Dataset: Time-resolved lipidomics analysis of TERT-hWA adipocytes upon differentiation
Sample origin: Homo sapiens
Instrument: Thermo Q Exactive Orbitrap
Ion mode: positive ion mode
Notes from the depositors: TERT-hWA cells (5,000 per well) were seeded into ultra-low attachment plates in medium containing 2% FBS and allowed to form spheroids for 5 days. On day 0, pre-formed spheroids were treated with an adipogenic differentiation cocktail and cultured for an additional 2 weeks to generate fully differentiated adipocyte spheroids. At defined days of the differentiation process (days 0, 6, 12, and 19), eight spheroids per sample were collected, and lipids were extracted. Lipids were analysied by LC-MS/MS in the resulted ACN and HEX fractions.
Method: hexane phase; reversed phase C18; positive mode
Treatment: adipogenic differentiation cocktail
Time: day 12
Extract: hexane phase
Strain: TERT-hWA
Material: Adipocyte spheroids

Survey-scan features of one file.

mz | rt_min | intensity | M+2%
380.279 | 18.95 | 7.8e4 | -
352.248 | 18.95 | 6.7e4 | -
651.865 | 18.95 | 6.1e4 | -
284.993 | 18.95 | 6.1e4 | -
319.224 | 18.99 | 1.0e5 | -
363.252 | 18.99 | 7.7e4 | -
251.128 | 18.99 | 6.6e4 | -
1128.805 | 19.03 | 2.5e5 | -
980.858 | 19.03 | 2.0e5 | -
755.696 | 19.03 | 1.3e5 | -
305.252 | 19.03 | 7.3e4 | -
281.165 | 19.03 | 7.2e4 | -
368.425 | 19.03 | 5.9e4 | -
936.690 | 19.08 | 2.9e5 | -
380.338 | 19.08 | 2.7e5 | -
1123.653 | 19.08 | 2.5e5 | -
954.843 | 19.08 | 2.0e5 | -
314.196 | 19.08 | 1.1e5 | -
433.331 | 19.08 | 9.3e4 | -
265.180 | 19.08 | 9.0e4 | -
962.838 | 19.12 | 3.2e5 | -
910.786 | 19.12 | 2.3e5 | -
911.673 | 19.12 | 2.0e5 | -
256.175 | 19.12 | 7.7e4 | -
295.212 | 19.12 | 5.6e4 | -
846.622 | 19.17 | 4.4e5 | -
829.728 | 19.17 | 3.8e5 | 44
268.212 | 19.17 | 2.1e5 | -
910.670 | 19.26 | 3.5e5 | -
1030.662 | 19.26 | 2.8e5 | -
885.652 | 19.30 | 4.0e5 | -
936.819 | 19.30 | 3.3e5 | -
577.519 | 19.35 | 2.3e5 | -
311.258 | 19.35 | 2.2e5 | -
890.775 | 19.39 | 2.0e5 | -
356.389 | 19.39 | 8.9e4 | -
777.700 | 19.44 | 4.1e5 | -
273.138 | 19.44 | 1.2e5 | -
858.639 | 19.48 | 2.3e5 | -
546.343 | 19.48 | 2.1e5 | -
